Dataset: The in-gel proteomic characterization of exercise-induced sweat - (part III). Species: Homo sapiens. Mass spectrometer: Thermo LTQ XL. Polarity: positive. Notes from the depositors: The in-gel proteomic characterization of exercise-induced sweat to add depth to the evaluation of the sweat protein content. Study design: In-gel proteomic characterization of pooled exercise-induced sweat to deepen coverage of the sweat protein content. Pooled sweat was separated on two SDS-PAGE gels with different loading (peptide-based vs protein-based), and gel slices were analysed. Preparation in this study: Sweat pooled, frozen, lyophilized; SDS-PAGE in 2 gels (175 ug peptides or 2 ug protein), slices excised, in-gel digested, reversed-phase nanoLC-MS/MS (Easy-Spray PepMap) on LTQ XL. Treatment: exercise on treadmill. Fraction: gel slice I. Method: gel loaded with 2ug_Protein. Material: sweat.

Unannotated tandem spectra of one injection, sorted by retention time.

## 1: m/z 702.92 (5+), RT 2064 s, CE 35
512.96|39; 581.12|14; 650.48|27; 657.03|18; 666.55|14; 667.88|30; 669.31|17; 673.96|19; 675.19|17; 676.61|19; 679.53|26; 680.94|16; 683.17|20; 684.36|18; 685.31|100; 693.64|45; 824.00|20; 830.08|21

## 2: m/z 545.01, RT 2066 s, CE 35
184.10|3; 355.98|61; 356.74|1; 383.96|100; 385.08|2; 386.10|4; 402.15|1; 429.30|7; 430.25|17; 431.24|3; 459.22|1; 501.05|2; 509.26|2; 522.81|2; 526.24|6; 527.18|9; 528.11|4; 535.10|2

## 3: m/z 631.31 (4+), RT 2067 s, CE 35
421.35|11; 503.91|6; 508.97|7; 516.63|8; 575.50|12; 585.76|5; 603.48|6; 613.17|26; 614.13|16; 618.49|7; 622.00|9; 622.91|9; 700.04|16; 760.23|13; 766.30|100; 803.93|9; 807.91|13; 841.71|5

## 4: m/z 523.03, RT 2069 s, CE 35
364.11|1; 397.22|2; 414.09|1; 453.36|3; 461.26|1; 462.15|4; 471.06|4; 478.21|2; 479.23|2; 487.54|3; 488.36|18; 489.10|45; 494.25|1; 504.60|14; 505.36|49; 506.11|100; 513.51|2; 514.22|3

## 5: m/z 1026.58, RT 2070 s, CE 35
394.14|16; 439.11|16; 507.21|20; 552.37|15; 575.24|15; 586.39|26; 618.29|19; 620.31|17; 636.52|39; 654.35|19; 699.21|22; 716.47|13; 722.44|24; 731.52|14; 749.42|100; 767.48|33; 862.49|38; 1008.63|43

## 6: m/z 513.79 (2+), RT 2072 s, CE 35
283.15|16; 311.09|16; 349.83|2; 412.15|3; 436.06|11; 495.26|6; 496.12|5; 502.43|3; 504.83|100; 505.55|5; 586.48|1; 615.38|5; 698.55|5; 716.56|51; 717.63|1; 733.64|2; 862.65|2; 879.65|2

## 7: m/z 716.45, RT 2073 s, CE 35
215.08|23; 260.32|21; 344.23|94; 373.34|46; 421.17|21; 429.20|29; 438.76|18; 439.40|53; 456.72|19; 457.38|100; 502.40|43; 542.34|21; 552.33|60; 570.32|25; 672.49|28; 697.60|17; 698.46|28; 706.63|25

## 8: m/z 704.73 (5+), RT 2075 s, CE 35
583.16|22; 592.09|30; 642.39|22; 644.54|19; 647.22|16; 650.42|23; 659.11|19; 668.31|100; 674.15|25; 678.98|17; 679.72|40; 686.44|51; 687.27|61; 692.81|19; 695.84|33; 750.95|66; 751.57|33; 780.16|17

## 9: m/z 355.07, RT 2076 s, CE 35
267.01|100; 269.02|2; 284.39|2; 285.01|16; 295.18|1; 311.11|1; 326.33|1; 327.09|1; 336.34|3; 337.11|7; 339.17|4

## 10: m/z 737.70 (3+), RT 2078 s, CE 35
403.27|52; 516.44|30; 560.92|33; 589.33|30; 663.47|55; 711.25|64; 719.33|29; 720.27|41; 726.47|57; 766.38|39; 791.43|38; 840.26|36; 878.52|39; 896.39|45; 905.25|69; 1024.53|33; 1033.38|100; 1091.58|28

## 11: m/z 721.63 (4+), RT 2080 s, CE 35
604.41|41; 647.90|24; 656.78|82; 657.61|44; 675.46|35; 688.80|22; 694.69|31; 698.18|24; 702.91|24; 703.55|99; 704.50|41; 706.11|56; 711.83|98; 712.65|100; 830.64|29; 852.05|24; 894.72|32; 905.47|46

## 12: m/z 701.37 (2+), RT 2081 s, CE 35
344.25|5; 347.29|4; 362.29|8; 520.85|10; 560.38|10; 601.02|9; 667.39|8; 668.17|6; 673.69|4; 682.64|17; 683.51|15; 685.45|10; 691.58|34; 717.60|16; 766.55|5; 830.66|12; 1040.70|100; 1168.59|6

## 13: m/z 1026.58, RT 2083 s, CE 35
394.30|22; 439.13|20; 462.36|16; 507.27|20; 586.29|37; 618.20|21; 636.17|54; 654.26|25; 699.55|18; 704.10|19; 722.26|24; 749.43|100; 767.48|54; 862.56|52; 880.49|16; 1007.61|58; 1008.64|96; 1009.72|18

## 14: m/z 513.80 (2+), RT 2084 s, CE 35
283.06|13; 311.08|14; 349.73|3; 412.18|4; 436.03|41; 437.05|3; 472.45|4; 495.26|30; 496.15|20; 497.23|6; 502.48|4; 504.89|100; 586.50|5; 615.54|5; 698.63|4; 716.48|47; 733.57|5; 734.67|3

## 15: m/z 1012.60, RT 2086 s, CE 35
453.36|31; 522.23|14; 550.26|37; 560.40|29; 567.44|18; 621.36|21; 638.43|20; 649.38|47; 666.50|100; 734.58|19; 751.64|14; 762.53|31; 779.45|48; 802.61|21; 849.54|21; 866.65|23; 994.62|62; 995.77|28

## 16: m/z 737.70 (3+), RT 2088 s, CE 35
403.45|52; 663.41|51; 704.84|40; 710.80|69; 711.58|49; 719.21|46; 720.22|100; 726.61|70; 766.30|48; 840.14|50; 878.50|53; 896.40|42; 905.32|74; 989.23|59; 997.95|58; 1024.60|52; 1033.10|76; 1033.77|83

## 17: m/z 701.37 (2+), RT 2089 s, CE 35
362.16|7; 421.95|7; 520.97|12; 560.46|8; 635.64|7; 658.80|10; 667.42|12; 668.23|9; 676.79|11; 682.75|37; 683.59|33; 685.49|19; 691.66|100; 692.48|9; 717.61|14; 766.56|18; 830.57|11; 1040.73|89

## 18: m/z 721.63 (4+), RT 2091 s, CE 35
542.63|89; 608.06|43; 657.13|55; 675.03|17; 676.90|20; 688.70|25; 694.55|30; 697.21|17; 703.19|82; 704.02|60; 706.59|23; 711.50|58; 712.35|100; 712.98|34; 830.87|26; 896.08|17; 905.43|22; 1083.74|21

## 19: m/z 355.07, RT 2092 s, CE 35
267.07|100; 269.12|2; 284.18|1; 285.01|16; 327.15|1; 336.35|3; 337.12|7; 338.55|2; 339.26|4

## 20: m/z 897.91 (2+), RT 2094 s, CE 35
447.36|22; 633.45|12; 690.48|36; 691.52|11; 774.42|9; 777.56|100; 778.57|30; 880.14|16; 880.78|18; 887.38|8; 1000.52|41; 1001.51|13; 1003.73|9; 1018.46|17; 1087.57|10; 1105.57|7; 1330.68|15; 1348.65|11

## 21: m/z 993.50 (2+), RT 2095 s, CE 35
712.24|34; 741.59|100; 742.64|16; 787.66|44; 854.69|42; 855.77|9; 872.58|9; 944.37|7; 953.68|7; 976.24|11; 1015.38|12; 1024.78|6; 1033.34|6; 1114.43|21; 1115.42|6; 1132.43|12; 1227.46|15; 1245.51|10

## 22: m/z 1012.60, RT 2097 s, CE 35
453.32|36; 550.26|44; 560.43|30; 567.47|20; 621.41|17; 638.49|28; 648.51|15; 649.42|58; 665.90|17; 666.54|100; 734.63|19; 751.62|17; 762.50|39; 779.62|54; 802.58|21; 866.63|22; 994.75|82; 995.69|34

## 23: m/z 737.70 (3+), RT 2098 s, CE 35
403.36|81; 516.42|51; 663.44|88; 702.44|50; 710.87|80; 719.32|56; 719.99|51; 726.65|100; 766.44|57; 791.57|78; 840.08|59; 878.45|55; 896.44|53; 905.31|84; 997.77|74; 1024.75|58; 1033.08|71; 1033.76|78

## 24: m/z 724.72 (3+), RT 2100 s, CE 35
612.75|17; 641.47|16; 660.68|16; 665.61|22; 681.42|21; 692.19|16; 697.99|23; 706.35|29; 707.22|100; 709.82|41; 715.41|24; 716.08|22; 778.47|32; 872.20|16; 894.01|19; 921.53|17; 948.55|23; 1001.75|25

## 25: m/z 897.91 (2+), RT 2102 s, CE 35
447.31|23; 633.49|13; 690.53|37; 691.52|10; 774.36|9; 777.51|100; 778.54|27; 869.37|8; 879.93|11; 880.61|23; 1000.53|42; 1001.53|14; 1003.64|11; 1018.55|17; 1087.53|12; 1105.54|7; 1330.65|14; 1348.66|11

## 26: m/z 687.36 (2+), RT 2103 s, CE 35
234.18|3; 344.25|3; 347.25|4; 362.17|11; 506.97|9; 560.44|8; 572.40|4; 586.96|8; 667.41|8; 668.42|4; 669.43|10; 796.50|3; 802.52|13; 814.50|3; 1012.78|100; 1013.66|5; 1122.63|3; 1140.58|7

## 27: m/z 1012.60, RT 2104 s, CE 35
453.32|26; 550.26|35; 560.53|24; 567.35|19; 621.33|14; 638.51|21; 649.31|47; 666.45|100; 734.60|15; 751.55|13; 761.94|16; 762.61|23; 779.64|40; 802.54|17; 849.62|16; 866.61|16; 994.73|51; 995.70|31

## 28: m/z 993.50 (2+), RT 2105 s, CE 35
711.94|21; 712.55|9; 741.57|100; 742.60|20; 787.71|43; 854.68|41; 855.69|11; 872.85|14; 944.35|10; 953.74|8; 975.84|18; 976.79|6; 1015.36|11; 1024.70|6; 1114.44|22; 1132.32|10; 1227.50|15; 1245.53|7

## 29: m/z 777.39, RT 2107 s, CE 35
276.30|13; 390.36|9; 447.32|29; 585.32|7; 586.30|12; 603.36|7; 633.53|34; 690.46|8; 698.46|9; 715.44|12; 716.49|11; 733.49|15; 741.46|19; 742.45|17; 747.43|10; 758.58|12; 759.54|100; 760.54|69

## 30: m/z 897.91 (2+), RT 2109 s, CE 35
447.37|21; 633.50|12; 690.53|35; 774.45|7; 777.50|100; 869.57|6; 872.59|7; 880.01|20; 880.67|7; 982.55|6; 1000.48|44; 1003.66|12; 1018.52|14; 1087.62|11; 1105.54|7; 1144.60|6; 1330.69|14; 1348.65|10

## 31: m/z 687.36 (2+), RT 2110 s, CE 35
219.15|3; 234.13|3; 344.10|4; 347.29|4; 362.13|10; 506.95|7; 560.46|8; 572.43|4; 587.00|8; 667.43|8; 668.46|4; 669.43|9; 802.54|13; 1012.77|100; 1013.75|4; 1027.48|3; 1122.69|3; 1140.58|5

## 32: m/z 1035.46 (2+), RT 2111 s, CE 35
621.51|28; 902.33|26; 922.63|50; 948.48|32; 1019.52|25; 1122.58|64; 1148.65|41; 1233.72|33; 1413.70|50; 1449.70|32; 1564.66|46; 1573.70|45; 1731.84|55; 1732.94|36; 1808.85|50; 1809.84|54; 1826.79|100; 1827.91|96

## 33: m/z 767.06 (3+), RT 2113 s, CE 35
421.75|7; 587.74|6; 596.49|8; 605.54|12; 653.13|15; 662.11|9; 739.71|7; 748.53|13; 749.30|18; 755.57|26; 977.58|20; 985.04|9; 1011.93|7; 1020.77|11; 1060.11|7; 1068.52|38; 1069.36|8; 1077.34|100

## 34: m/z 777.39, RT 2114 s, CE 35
276.17|13; 390.35|7; 447.33|30; 568.37|8; 585.33|7; 586.42|14; 633.54|34; 690.47|10; 698.52|6; 715.44|17; 716.53|9; 733.62|11; 741.50|18; 742.45|19; 747.55|12; 758.82|20; 759.57|100; 760.48|87

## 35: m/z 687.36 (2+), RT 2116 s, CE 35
234.22|3; 344.23|5; 347.27|4; 362.17|11; 506.99|9; 560.50|8; 572.35|4; 586.88|7; 667.40|6; 668.32|5; 669.48|14; 671.52|3; 678.41|3; 802.61|13; 1012.69|100; 1013.70|5; 1027.51|3; 1140.68|5

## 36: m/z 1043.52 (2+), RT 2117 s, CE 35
875.56|50; 876.55|14; 893.52|92; 928.71|6; 974.70|6; 992.62|6; 1007.49|8; 1025.51|23; 1026.29|34; 1061.68|5; 1094.50|7; 1158.56|6; 1175.66|36; 1176.63|23; 1193.63|100; 1194.57|6; 1680.87|14; 1841.91|7

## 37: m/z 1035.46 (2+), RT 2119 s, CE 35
875.69|32; 876.58|100; 877.57|39; 893.53|29; 922.57|31; 975.76|27; 1017.49|50; 1018.33|43; 1122.63|35; 1148.53|34; 1176.61|55; 1413.80|38; 1564.71|31; 1731.90|35; 1808.82|35; 1809.79|27; 1826.80|75; 1827.85|48

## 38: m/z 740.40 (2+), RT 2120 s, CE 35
274.28|32; 387.38|61; 500.38|39; 571.63|29; 590.86|27; 685.55|53; 722.37|42; 723.44|58; 724.56|93; 730.83|27; 731.59|31; 813.57|70; 960.67|38; 1017.73|100; 1018.69|49; 1076.56|26; 1206.71|27; 1305.79|27

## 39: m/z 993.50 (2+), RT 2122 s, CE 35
712.25|37; 741.57|100; 742.63|20; 787.74|54; 854.66|46; 855.68|12; 872.57|10; 873.19|7; 944.37|10; 953.70|9; 975.50|12; 976.32|29; 984.73|8; 1015.25|11; 1114.46|27; 1132.42|12; 1227.56|14; 1245.43|8

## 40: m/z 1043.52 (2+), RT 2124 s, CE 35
875.50|45; 876.50|15; 893.52|92; 894.47|6; 932.28|5; 974.62|6; 992.56|5; 998.09|6; 1007.52|7; 1017.03|6; 1025.56|35; 1026.44|32; 1094.63|6; 1158.55|5; 1175.61|37; 1176.57|23; 1193.62|100; 1680.84|10

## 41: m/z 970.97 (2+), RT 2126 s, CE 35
775.10|14; 821.41|20; 834.84|14; 840.11|39; 848.75|61; 878.60|58; 891.32|18; 896.57|89; 905.28|100; 950.53|22; 953.56|33; 954.51|25; 991.67|19; 1063.59|37; 1120.69|57; 1121.69|22; 1420.78|18; 1548.88|23

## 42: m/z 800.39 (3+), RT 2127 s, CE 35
424.14|6; 686.42|3; 687.31|3; 720.28|3; 737.91|19; 743.96|19; 773.45|3; 782.49|7; 783.43|4; 788.74|5; 846.13|3; 951.17|19; 951.84|7; 979.81|100; 1029.37|21; 1079.89|11; 1106.39|7; 1115.40|29

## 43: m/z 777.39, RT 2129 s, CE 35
276.31|11; 390.44|9; 447.32|26; 567.38|6; 568.33|7; 585.49|9; 586.45|15; 616.57|7; 633.46|32; 715.44|18; 716.51|8; 733.50|17; 741.52|14; 742.58|18; 747.59|12; 758.82|26; 759.56|100; 760.54|63

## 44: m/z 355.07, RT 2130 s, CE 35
267.10|100; 268.99|2; 284.95|16; 336.97|7; 339.21|4

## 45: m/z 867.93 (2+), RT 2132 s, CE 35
262.15|20; 377.21|43; 476.44|19; 547.35|61; 660.45|35; 662.34|18; 737.01|82; 773.65|23; 849.52|20; 850.60|24; 1056.68|100; 1170.80|23; 1171.68|17; 1188.55|24; 1259.60|18; 1341.77|47; 1358.69|39; 1473.78|16

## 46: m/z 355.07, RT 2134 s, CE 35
267.09|100; 269.06|2; 284.91|19; 310.81|1; 327.29|1; 336.30|3; 337.10|7; 338.35|2; 339.17|4

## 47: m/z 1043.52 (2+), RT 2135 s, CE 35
875.56|48; 876.62|17; 893.51|100; 894.65|12; 928.60|9; 992.59|7; 1007.46|12; 1021.50|6; 1025.76|67; 1026.66|25; 1094.58|9; 1175.59|36; 1176.69|25; 1193.59|97; 1194.67|11; 1680.88|17; 1841.74|12; 1880.89|6

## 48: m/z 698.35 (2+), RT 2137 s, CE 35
234.11|18; 560.38|13; 582.26|13; 626.75|19; 665.83|21; 672.12|14; 679.58|34; 680.67|96; 683.59|14; 688.55|22; 689.59|61; 836.56|28; 1012.63|18; 1034.72|62; 1049.58|25; 1162.68|100; 1163.69|39; 1249.74|21

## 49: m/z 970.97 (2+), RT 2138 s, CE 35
687.40|22; 821.43|28; 831.27|22; 839.86|70; 848.46|71; 878.51|100; 896.29|77; 905.04|100; 948.66|35; 950.07|34; 952.37|69; 953.40|77; 954.35|22; 991.61|52; 1063.78|57; 1120.74|90; 1291.72|29; 1420.85|28

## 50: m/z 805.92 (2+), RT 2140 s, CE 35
357.26|41; 367.25|6; 395.30|7; 470.42|22; 555.29|8; 573.30|7; 599.89|30; 684.95|6; 711.63|6; 788.33|8; 953.42|6; 1024.48|12; 1038.63|100; 1123.39|28; 1141.58|14; 1198.68|94; 1236.56|24; 1254.62|46

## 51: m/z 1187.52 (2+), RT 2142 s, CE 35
664.38|40; 763.48|30; 834.54|100; 913.39|24; 933.62|32; 1066.36|24; 1145.57|48; 1146.57|46; 1163.46|60; 1164.56|51; 1169.75|24; 1356.79|67; 1443.86|49; 1444.91|22; 1522.55|23; 1540.68|44; 1572.85|41; 1788.89|25

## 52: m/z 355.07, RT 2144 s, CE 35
267.01|100; 268.90|2; 284.94|18; 311.24|1; 327.15|3; 336.42|2; 337.17|7; 338.35|1; 339.27|4

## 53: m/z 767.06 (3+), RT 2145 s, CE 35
412.64|15; 421.55|34; 635.96|16; 705.52|17; 706.83|16; 722.80|15; 732.41|11; 744.60|23; 748.17|28; 749.32|100; 750.62|30; 755.21|45; 757.78|20; 944.76|12; 977.53|13; 985.18|33; 985.89|18; 1077.20|14

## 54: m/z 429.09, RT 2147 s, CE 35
297.21|2; 307.10|2; 319.06|6; 325.17|2; 341.07|100; 357.07|4; 358.22|5; 358.91|6; 384.23|1; 385.15|3; 394.19|1; 400.44|2; 407.96|2; 409.21|2; 410.44|10; 411.21|14; 412.14|2; 429.03|2

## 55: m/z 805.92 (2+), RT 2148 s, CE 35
357.30|38; 367.31|8; 395.35|6; 470.45|22; 555.33|7; 573.49|5; 599.90|30; 684.90|5; 953.41|6; 1012.66|5; 1024.38|13; 1038.71|100; 1123.50|22; 1141.57|14; 1198.75|90; 1236.63|24; 1254.65|45; 1368.86|4

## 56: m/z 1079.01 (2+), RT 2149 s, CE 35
893.46|4; 946.54|8; 947.64|3; 964.51|64; 989.21|3; 1041.50|6; 1061.10|9; 1061.76|8; 1063.64|5; 1094.48|3; 1175.66|14; 1176.68|10; 1193.63|100; 1264.61|4; 1581.79|3; 1662.82|4; 1680.78|14; 1881.19|3

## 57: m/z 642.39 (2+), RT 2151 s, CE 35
358.34|29; 502.35|62; 513.06|42; 521.02|40; 533.48|47; 542.31|61; 548.48|60; 584.53|30; 601.40|29; 623.59|41; 624.53|100; 633.45|48; 700.65|52; 733.50|45; 771.72|55; 842.44|42; 1084.01|28; 1109.71|33

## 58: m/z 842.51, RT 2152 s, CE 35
339.20|7; 357.20|12; 387.39|100; 438.17|15; 456.24|28; 470.19|6; 485.40|10; 502.41|11; 510.50|6; 551.37|6; 555.30|22; 569.41|10; 584.51|10; 700.60|6; 807.57|9; 823.72|18; 824.62|43; 825.57|38

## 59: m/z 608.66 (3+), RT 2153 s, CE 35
237.14|11; 265.08|13; 378.15|14; 491.23|6; 523.84|17; 524.62|3; 578.26|3; 580.50|10; 590.31|3; 591.21|5; 599.57|2; 624.00|7; 667.74|74; 723.92|39; 724.54|21; 771.87|2; 780.77|100; 1046.68|3

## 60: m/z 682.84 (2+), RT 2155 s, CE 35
234.16|27; 347.36|31; 353.13|15; 446.43|29; 506.95|51; 560.40|81; 563.18|22; 568.45|55; 648.38|24; 658.24|54; 664.24|20; 665.24|15; 802.59|45; 805.33|82; 919.41|25; 1012.66|88; 1018.53|66; 1131.58|100
